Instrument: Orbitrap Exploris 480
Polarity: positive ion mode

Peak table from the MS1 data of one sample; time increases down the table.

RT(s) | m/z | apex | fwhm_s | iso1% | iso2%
139 | 988.866 | 4.4e4 | 6 | - | -
139 | 997.607 | 3.2e4 | 4 | - | -
139 | 990.317 | 9.6e4 | 9 | - | -
139 | 963.356 | 7.2e4 | 6 | - | -
139 | 980.559 | 5.6e4 | 8 | - | -
139 | 990.682 | 5.4e4 | 9 | - | -
139 | 951.646 | 3.8e4 | 9 | - | -
140 | 967.272 | 4.6e4 | 9 | - | -
140 | 961.173 | 3.2e4 | 4 | - | -
143 | 1043.976 | 5.8e4 | 9 | - | -
143 | 1018.211 | 3.6e4 | 9 | - | -
143 | 1006.364 | 3.3e4 | 9 | - | -
143 | 1019.825 | 2.4e4 | 9 | - | -
143 | 1044.306 | 2.3e4 | 4 | - | -
144 | 1012.386 | 1.1e5 | 9 | - | -
144 | 1017.882 | 5.6e4 | 9 | - | -
144 | 1038.882 | 5.1e4 | 9 | - | -
144 | 1034.392 | 4.4e4 | 9 | - | -
144 | 1037.771 | 3.1e4 | 9 | - | -
144 | 1032.474 | 2.9e4 | 9 | - | -
144 | 1000.998 | 2.7e4 | 4 | 62 | -
144 | 1016.883 | 2.5e4 | 9 | - | -
144 | 1011.318 | 2.3e4 | 9 | - | -
144 | 1000.323 | 2.0e4 | 6 | - | -
144 | 1026.737 | 1.9e4 | 9 | - | -
144 | 1048.347 | 1.8e4 | 5 | - | -
144 | 1031.801 | 1.6e4 | 4 | - | -
144 | 1032.668 | 1.5e4 | 6 | - | -
144 | 1046.762 | 1.1e4 | 6 | - | -
144 | 1047.492 | 6.3e4 | 9 | - | -
144 | 1026.102 | 2.6e4 | 9 | - | -
144 | 1047.636 | 2.5e4 | 4 | - | -
144 | 1032.592 | 2.4e4 | 9 | - | -
144 | 1022.424 | 2.4e4 | 9 | 242 | -
144 | 1040.305 | 2.2e4 | 9 | - | -
144 | 1011.750 | 2.2e4 | 4 | - | -
144 | 1044.910 | 1.8e4 | 5 | - | -
144 | 1044.692 | 1.7e4 | 9 | - | -
144 | 1015.532 | 1.1e4 | 9 | - | -
144 | 1028.023 | 8.0e3 | 5 | - | -
145 | 1023.862 | 8.6e4 | 9 | - | -
145 | 1020.903 | 8.3e4 | 9 | - | -
145 | 1042.867 | 6.5e4 | 9 | - | -
145 | 1016.280 | 5.4e4 | 9 | - | -
145 | 1020.207 | 4.8e4 | 9 | - | -
145 | 1020.414 | 3.7e4 | 4 | - | -
145 | 1032.736 | 3.5e4 | 9 | - | -
145 | 1036.296 | 3.5e4 | 9 | - | -
145 | 1015.337 | 2.6e4 | 9 | 174 | -
145 | 1022.215 | 2.6e4 | 9 | 30 | -
145 | 1024.112 | 2.5e4 | 6 | - | -
145 | 1005.523 | 2.5e4 | 9 | - | -
145 | 1012.274 | 2.3e4 | 9 | - | -
145 | 1028.898 | 2.2e4 | 9 | - | -
145 | 1033.380 | 2.1e4 | 9 | - | -
145 | 1005.819 | 1.9e4 | 8 | - | -
145 | 1027.199 | 1.8e4 | 9 | 198 | -
145 | 1033.852 | 1.4e4 | 7 | - | -
145 | 1015.267 | 1.3e4 | 4 | - | -
145 | 1028.466 | 1.0e4 | 9 | - | -
145 | 1023.118 | 9.6e3 | 6 | - | -
145 | 1006.513 | 9.2e3 | 5 | - | -
146 | 1037.879 | 7.1e4 | 9 | - | -
146 | 1014.674 | 6.8e4 | 9 | 68 | -
146 | 1008.589 | 5.3e4 | 9 | 45 | -
146 | 1014.882 | 5.2e4 | 9 | - | -
146 | 1049.012 | 5.1e4 | 9 | - | -
146 | 1005.756 | 5.0e4 | 9 | - | -
146 | 1008.376 | 4.6e4 | 9 | - | -
146 | 1029.669 | 4.3e4 | 9 | - | -
146 | 1010.479 | 4.2e4 | 9 | 39 | -
146 | 1035.638 | 3.3e4 | 9 | - | -
146 | 1036.864 | 3.2e4 | 9 | - | -
146 | 1042.089 | 2.6e4 | 9 | - | -
146 | 1018.456 | 2.5e4 | 9 | - | -
146 | 1029.029 | 2.2e4 | 9 | 85 | 55
146 | 1028.592 | 1.8e4 | 9 | - | -
146 | 1021.354 | 1.7e4 | 7 | - | -
146 | 1017.782 | 1.7e4 | 4 | - | -
146 | 1048.074 | 1.5e4 | 9 | 81 | -
146 | 1000.632 | 1.5e4 | 5 | - | -
146 | 1012.209 | 1.4e4 | 9 | 208 | -
146 | 1016.606 | 1.0e4 | 6 | - | -
147 | 1047.822 | 8.1e4 | 9 | - | -
147 | 1033.913 | 7.8e4 | 9 | - | -
147 | 1006.887 | 7.1e4 | 9 | - | -
147 | 1038.396 | 6.1e4 | 9 | - | -
147 | 1000.691 | 5.7e4 | 9 | - | -
147 | 1017.343 | 3.7e4 | 9 | - | -
147 | 1029.314 | 3.4e4 | 9 | - | -
147 | 1041.301 | 2.8e4 | 9 | - | -
147 | 1040.733 | 2.7e4 | 9 | - | -
147 | 1031.312 | 2.7e4 | 9 | - | -
147 | 1020.829 | 2.5e4 | 6 | - | -
147 | 1002.002 | 2.3e4 | 9 | - | -
147 | 1041.832 | 2.2e4 | 8 | - | -
147 | 1027.833 | 2.1e4 | 9 | 156 | -
147 | 1028.660 | 2.0e4 | 6 | - | -
147 | 1049.226 | 1.4e4 | 9 | - | -
147 | 1030.134 | 9.2e3 | 9 | - | -
147 | 1049.377 | 9.0e3 | 6 | - | -
147 | 1044.986 | 1.1e5 | 9 | 75 | -
147 | 1036.932 | 9.4e4 | 9 | - | -
147 | 1046.222 | 5.1e4 | 9 | - | -
147 | 1026.333 | 4.9e4 | 9 | - | -
147 | 1046.922 | 4.5e4 | 9 | - | -
147 | 1042.309 | 3.4e4 | 8 | - | -
147 | 1004.856 | 3.2e4 | 5 | - | -
147 | 1004.704 | 2.5e4 | 5 | - | -
147 | 1009.476 | 2.2e4 | 9 | - | -
147 | 1002.328 | 2.0e4 | 9 | - | -
147 | 1004.620 | 1.8e4 | 7 | 86 | -
147 | 1026.661 | 1.8e4 | 9 | - | -
147 | 1009.315 | 1.7e4 | 9 | - | -
147 | 1029.787 | 1.6e4 | 7 | 75 | -
147 | 1015.056 | 1.4e4 | 6 | - | -
147 | 1025.117 | 1.4e4 | 9 | - | -
147 | 1012.038 | 1.1e4 | 6 | - | -
147 | 1008.649 | 1.0e4 | 6 | 93 | -
147 | 1022.599 | 9.8e3 | 8 | - | -
147 | 1002.758 | 9.2e3 | 6 | - | -
148 | 1019.897 | 1.1e5 | 9 | - | -
148 | 1007.970 | 1.1e5 | 9 | - | -
148 | 1007.590 | 1.0e5 | 9 | - | -
148 | 1044.412 | 7.4e4 | 9 | - | -
148 | 1004.240 | 7.1e4 | 9 | - | -
148 | 1026.883 | 5.0e4 | 9 | - | -
148 | 1009.741 | 4.5e4 | 9 | - | -
148 | 1031.732 | 4.3e4 | 9 | - | -
148 | 1033.317 | 3.7e4 | 9 | 63 | -
148 | 1032.905 | 3.7e4 | 9 | - | -
148 | 1018.707 | 3.4e4 | 9 | 79 | -
148 | 1015.879 | 3.1e4 | 9 | 183 | -
148 | 1046.656 | 2.8e4 | 9 | - | -
148 | 1024.521 | 2.5e4 | 5 | - | -
148 | 1023.334 | 2.3e4 | 7 | - | -
148 | 1035.311 | 2.2e4 | 9 | - | -
148 | 1004.011 | 2.0e4 | 9 | 159 | -
148 | 1010.235 | 2.0e4 | 9 | - | -
148 | 1002.518 | 1.7e4 | 9 | - | -
148 | 1041.361 | 1.3e4 | 6 | - | -
148 | 1012.769 | 1.1e4 | 8 | - | -
148 | 1020.267 | 1.1e4 | 4 | - | -
148 | 1041.481 | 1.0e4 | 7 | - | -
148 | 1005.187 | 8.5e3 | 5 | - | -
148 | 1003.072 | 6.9e3 | 7 | - | -
149 | 1038.948 | 9.6e4 | 9 | 71 | -
149 | 1028.957 | 7.2e4 | 9 | 79 | -
149 | 1036.001 | 6.5e4 | 9 | 70 | -
149 | 1021.994 | 6.4e4 | 9 | - | -
149 | 1013.388 | 5.6e4 | 9 | - | -
149 | 1010.750 | 5.2e4 | 9 | - | -
149 | 1048.829 | 4.9e4 | 9 | - | -
149 | 1001.799 | 4.2e4 | 9 | 47 | -
149 | 1013.546 | 3.5e4 | 9 | 45 | -
149 | 1030.891 | 3.1e4 | 9 | - | -
149 | 1037.287 | 2.9e4 | 9 | 52 | -
149 | 1027.545 | 2.8e4 | 9 | - | -
149 | 1029.889 | 2.6e4 | 9 | - | -
149 | 1035.393 | 2.6e4 | 9 | - | -
149 | 1022.496 | 2.4e4 | 4 | 98 | -
149 | 1016.673 | 2.4e4 | 9 | - | -
149 | 1031.372 | 2.3e4 | 9 | - | -
149 | 1036.648 | 2.0e4 | 9 | - | -
149 | 1046.348 | 1.6e4 | 9 | - | -
149 | 1041.568 | 1.5e4 | 9 | 185 | -
149 | 1024.446 | 1.4e4 | 7 | - | -
149 | 1000.511 | 1.4e4 | 9 | - | -
149 | 1000.213 | 8.6e3 | 3 | - | -
149 | 1015.283 | 8.1e3 | 4 | - | -
149 | 1013.670 | 1.0e5 | 9 | - | -
149 | 1047.929 | 8.6e4 | 9 | - | -
149 | 1039.893 | 6.4e4 | 9 | 69 | -
149 | 1034.921 | 5.6e4 | 9 | - | -
149 | 1045.913 | 4.9e4 | 9 | 112 | -
149 | 1021.844 | 4.8e4 | 9 | 71 | -
149 | 1027.951 | 4.8e4 | 9 | - | -
149 | 1000.869 | 4.6e4 | 9 | 48 | -
149 | 1004.866 | 4.0e4 | 9 | - | -
149 | 1006.761 | 3.8e4 | 9 | 40 | -
149 | 1018.273 | 3.8e4 | 9 | - | -
149 | 1045.758 | 2.9e4 | 9 | - | -
149 | 1020.338 | 2.2e4 | 9 | - | -
149 | 1011.673 | 2.2e4 | 9 | - | -
149 | 1021.497 | 1.9e4 | 8 | - | -
149 | 1013.760 | 1.9e4 | 9 | - | -
149 | 1020.490 | 1.7e4 | 7 | - | -
149 | 1027.656 | 1.7e4 | 9 | - | -
149 | 1038.511 | 1.2e4 | 9 | - | -
150 | 1000.430 | 9.2e4 | 9 | 85 | -
150 | 1025.877 | 8.2e4 | 9 | - | -
150 | 1027.327 | 6.6e4 | 9 | - | -
150 | 1034.245 | 5.8e4 | 9 | - | -
150 | 1008.472 | 5.5e4 | 9 | 110 | -
150 | 1036.773 | 4.8e4 | 9 | - | -
150 | 1018.890 | 4.6e4 | 9 | - | -
150 | 1044.214 | 4.3e4 | 9 | - | -
150 | 1027.894 | 4.3e4 | 9 | - | -
150 | 1035.862 | 4.0e4 | 9 | - | -
150 | 1001.639 | 3.6e4 | 9 | 45 | -
150 | 1024.120 | 3.4e4 | 4 | - | -
150 | 1026.229 | 3.2e4 | 9 | - | -
150 | 1021.422 | 3.1e4 | 9 | - | -
150 | 1049.874 | 3.1e4 | 9 | - | -
150 | 1019.417 | 3.0e4 | 9 | - | -
150 | 1004.446 | 2.8e4 | 9 | 34 | -
150 | 1047.423 | 2.7e4 | 9 | - | -
150 | 1035.761 | 2.2e4 | 9 | - | -
150 | 1002.708 | 2.0e4 | 9 | - | -
150 | 1036.511 | 1.9e4 | 6 | - | -
150 | 1048.720 | 1.8e4 | 9 | - | -
150 | 1007.033 | 1.8e4 | 4 | - | -
150 | 1030.743 | 1.8e4 | 8 | - | -
150 | 1045.481 | 1.8e4 | 9 | - | -
150 | 1042.570 | 1.6e4 | 9 | - | -
150 | 1026.603 | 1.3e4 | 9 | 169 | -
151 | 1030.971 | 1.1e5 | 9 | 81 | -
151 | 1005.881 | 9.0e4 | 9 | - | -
151 | 1024.866 | 4.7e4 | 9 | - | -
151 | 1000.784 | 4.7e4 | 9 | - | -
151 | 1013.939 | 4.0e4 | 9 | 132 | -
151 | 1040.090 | 3.7e4 | 9 | 45 | -
151 | 1032.372 | 3.1e4 | 9 | - | -
151 | 1017.727 | 2.5e4 | 9 | - | -
151 | 1007.725 | 2.2e4 | 8 | 182 | -
151 | 1034.323 | 2.2e4 | 5 | - | -
151 | 1002.591 | 1.7e4 | 9 | - | -
151 | 1024.392 | 1.5e4 | 9 | 161 | -
151 | 1035.181 | 1.5e4 | 9 | - | -
151 | 1025.449 | 1.4e4 | 9 | - | -
151 | 1014.475 | 1.4e4 | 9 | - | -
151 | 1004.519 | 1.1e4 | 5 | - | -
151 | 1028.539 | 1.1e4 | 5 | - | -
151 | 1023.709 | 1.0e4 | 3 | - | -
153 | 1053.904 | 8.9e4 | 9 | 60 | -
153 | 1072.499 | 8.7e4 | 9 | 57 | -
153 | 1085.748 | 6.7e4 | 9 | - | -
153 | 1078.047 | 5.5e4 | 9 | - | -
153 | 1062.193 | 4.1e4 | 7 | - | -
153 | 1076.222 | 3.8e4 | 9 | 81 | -
153 | 1094.005 | 3.6e4 | 9 | 129 | -
153 | 1069.499 | 3.3e4 | 9 | 172 | -
153 | 1088.813 | 2.9e4 | 9 | - | -
153 | 1097.959 | 2.6e4 | 9 | - | -
153 | 1093.724 | 2.3e4 | 9 | - | -
153 | 1077.832 | 2.1e4 | 9 | 72 | -
153 | 1093.348 | 2.0e4 | 9 | - | -
153 | 1052.768 | 2.0e4 | 9 | - | -
153 | 1085.882 | 1.8e4 | 7 | - | -
153 | 1062.736 | 1.3e4 | 9 | - | -
154 | 1071.003 | 9.5e4 | 9 | - | -
154 | 1074.714 | 6.7e4 | 9 | - | -
154 | 1072.937 | 5.1e4 | 9 | - | -
154 | 1050.876 | 4.4e4 | 9 | - | -
154 | 1052.620 | 3.8e4 | 9 | - | -
154 | 1059.702 | 3.6e4 | 9 | - | -
154 | 1066.427 | 3.2e4 | 9 | 59 | 86
154 | 1099.034 | 3.1e4 | 9 | - | -
154 | 1078.561 | 2.7e4 | 9 | - | -
154 | 1082.303 | 2.4e4 | 6 | - | -
154 | 1074.229 | 2.3e4 | 9 | - | -
154 | 1063.471 | 2.3e4 | 9 | - | -
154 | 1081.872 | 2.2e4 | 9 | - | -
154 | 1062.668 | 2.1e4 | 9 | - | -
154 | 1080.584 | 2.0e4 | 9 | - | -
154 | 1091.262 | 1.8e4 | 4 | - | -
154 | 1079.278 | 1.7e4 | 9 | - | -
154 | 1053.257 | 1.7e4 | 9 | - | -
154 | 1066.848 | 1.3e4 | 7 | - | -
154 | 1069.144 | 1.1e4 | 9 | - | -
154 | 1072.472 | 9.6e4 | 9 | 48 | -
154 | 1075.031 | 7.9e4 | 9 | - | -
154 | 1090.328 | 4.1e4 | 9 | - | -
154 | 1092.062 | 2.5e4 | 9 | - | -
154 | 1051.714 | 2.5e4 | 9 | 127 | -
154 | 1062.798 | 2.5e4 | 9 | - | -
154 | 1073.869 | 2.2e4 | 9 | - | -
154 | 1079.450 | 2.1e4 | 7 | - | -
154 | 1082.396 | 2.0e4 | 9 | - | -
154 | 1098.646 | 1.9e4 | 9 | - | -
154 | 1084.442 | 1.8e4 | 8 | 253 | -
154 | 1068.692 | 1.7e4 | 9 | - | -
154 | 1084.545 | 1.6e4 | 9 | - | -
154 | 1051.811 | 1.5e4 | 5 | - | -
154 | 1062.523 | 1.5e4 | 8 | - | -
154 | 1054.485 | 1.4e4 | 9 | - | -
154 | 1076.824 | 1.1e4 | 8 | - | -
155 | 1058.288 | 5.9e4 | 9 | - | -
155 | 1057.698 | 5.3e4 | 9 | - | -
155 | 1059.929 | 5.2e4 | 9 | - | -
155 | 1086.803 | 4.6e4 | 9 | 87 | -
155 | 1066.543 | 3.4e4 | 9 | 28 | -
155 | 1085.945 | 3.0e4 | 9 | - | -
155 | 1061.387 | 2.7e4 | 7 | 71 | -
155 | 1057.414 | 2.3e4 | 9 | - | -
155 | 1065.363 | 1.9e4 | 5 | - | -
155 | 1058.489 | 1.7e4 | 6 | - | -
155 | 1092.852 | 1.6e4 | 9 | - | -
156 | 1075.577 | 7.0e4 | 9 | 70 | -
156 | 1087.961 | 4.1e4 | 9 | - | -
156 | 1050.020 | 3.9e4 | 9 | - | -
156 | 1058.178 | 3.5e4 | 9 | - | -
156 | 1077.374 | 3.5e4 | 9 | - | -
156 | 1056.584 | 3.3e4 | 7 | - | -
156 | 1060.181 | 3.3e4 | 5 | - | -
156 | 1062.459 | 3.1e4 | 9 | - | -
156 | 1098.027 | 2.9e4 | 9 | - | -
156 | 1088.037 | 2.9e4 | 9 | - | -
156 | 1096.023 | 2.8e4 | 9 | 148 | -
156 | 1072.711 | 2.5e4 | 9 | - | -
156 | 1060.860 | 2.2e4 | 9 | - | -
156 | 1079.668 | 2.0e4 | 9 | 68 | -
156 | 1058.614 | 1.9e4 | 9 | - | -
156 | 1083.465 | 1.6e4 | 7 | - | -
156 | 1057.857 | 1.6e4 | 5 | - | -
156 | 1066.746 | 1.3e4 | 5 | - | -
156 | 1090.421 | 6.9e3 | 6 | - | -
157 | 1080.989 | 8.6e4 | 9 | 61 | -
157 | 1061.944 | 8.4e4 | 9 | - | -
157 | 1076.036 | 7.2e4 | 9 | - | -
157 | 1091.919 | 6.7e4 | 9 | 62 | -
157 | 1092.000 | 6.3e4 | 9 | 62 | -
157 | 1062.023 | 6.1e4 | 9 | 81 | -
157 | 1057.989 | 5.4e4 | 9 | - | -
157 | 1075.886 | 4.8e4 | 9 | 70 | -
157 | 1055.917 | 4.1e4 | 9 | - | -
157 | 1072.787 | 3.9e4 | 9 | 60 | 51
157 | 1070.932 | 3.7e4 | 9 | - | -
157 | 1083.542 | 3.6e4 | 9 | - | -
157 | 1090.053 | 3.3e4 | 9 | - | -
157 | 1099.962 | 2.8e4 | 9 | - | -
157 | 1068.859 | 2.7e4 | 9 | - | -
157 | 1091.730 | 2.2e4 | 6 | 82 | -
157 | 1098.529 | 1.9e4 | 9 | - | -
157 | 1086.887 | 1.6e4 | 9 | - | -
157 | 1074.872 | 1.5e4 | 9 | 132 | -
157 | 1081.456 | 1.5e4 | 9 | - | -
157 | 1076.158 | 1.5e4 | 9 | - | -
157 | 1064.665 | 1.4e4 | 5 | - | -
157 | 1082.876 | 1.2e4 | 9 | - | -
157 | 1055.748 | 6.4e4 | 9 | - | -
157 | 1073.710 | 6.0e4 | 9 | - | -
157 | 1074.347 | 5.9e4 | 8 | - | -
157 | 1084.190 | 5.7e4 | 9 | - | -
157 | 1071.927 | 5.4e4 | 9 | - | -
157 | 1080.923 | 5.3e4 | 9 | 99 | -
157 | 1069.347 | 4.5e4 | 9 | - | -
157 | 1075.226 | 3.4e4 | 9 | - | -
157 | 1077.221 | 3.2e4 | 4 | - | -
157 | 1087.891 | 3.1e4 | 9 | - | -
157 | 1062.871 | 2.7e4 | 9 | - | -
157 | 1093.238 | 2.4e4 | 9 | - | -
157 | 1086.521 | 2.3e4 | 9 | 162 | -
157 | 1089.329 | 2.2e4 | 9 | - | -
157 | 1050.520 | 2.1e4 | 9 | - | -
157 | 1069.755 | 2.0e4 | 9 | - | -
157 | 1070.701 | 1.5e4 | 6 | - | -
157 | 1096.239 | 1.3e4 | 9 | - | -
157 | 1065.471 | 1.0e4 | 9 | - | -
158 | 1070.343 | 1.0e5 | 9 | 56 | -
158 | 1098.374 | 9.4e4 | 9 | 36 | -
158 | 1055.588 | 7.8e4 | 9 | - | -
158 | 1060.294 | 7.1e4 | 9 | - | -
158 | 1056.374 | 5.9e4 | 9 | 44 | -
158 | 1078.905 | 5.5e4 | 9 | - | -
158 | 1090.994 | 4.8e4 | 9 | - | -
158 | 1064.193 | 4.8e4 | 9 | - | -
158 | 1092.450 | 4.6e4 | 9 | - | -
158 | 1059.770 | 4.4e4 | 9 | - | -
158 | 1088.971 | 4.0e4 | 9 | 105 | -
158 | 1057.601 | 3.8e4 | 9 | - | -
158 | 1064.804 | 3.0e4 | 9 | - | -
158 | 1077.574 | 3.0e4 | 4 | - | -
158 | 1089.538 | 2.7e4 | 9 | - | -
158 | 1058.701 | 2.6e4 | 9 | - | -
158 | 1079.379 | 2.4e4 | 9 | - | -
158 | 1097.633 | 2.4e4 | 9 | - | -
158 | 1068.499 | 2.3e4 | 9 | - | -
158 | 1062.303 | 2.3e4 | 9 | - | -
158 | 1097.243 | 2.0e4 | 9 | - | -
158 | 1070.584 | 1.9e4 | 9 | - | -
158 | 1091.333 | 1.9e4 | 9 | - | -
158 | 1065.260 | 1.7e4 | 9 | - | -
158 | 1071.426 | 1.7e4 | 9 | - | -
158 | 1055.441 | 1.3e4 | 4 | - | -
158 | 1097.426 | 1.1e4 | 9 | - | -
159 | 1066.978 | 1.0e5 | 9 | 87 | -
159 | 1084.621 | 1.0e5 | 9 | 43 | 19
159 | 1051.889 | 9.8e4 | 9 | - | -
159 | 1052.370 | 9.3e4 | 9 | 63 | 85
159 | 1053.575 | 7.9e4 | 9 | - | -
159 | 1077.715 | 7.7e4 | 9 | 34 | -
159 | 1082.628 | 7.3e4 | 9 | - | -
159 | 1066.909 | 6.7e4 | 9 | - | -
159 | 1055.370 | 5.5e4 | 9 | - | -
159 | 1073.352 | 5.1e4 | 9 | - | -
159 | 1056.918 | 2.9e4 | 9 | - | -
159 | 1098.961 | 2.8e4 | 9 | - | -
159 | 1080.375 | 2.8e4 | 9 | - | -
159 | 1063.251 | 2.8e4 | 5 | - | -
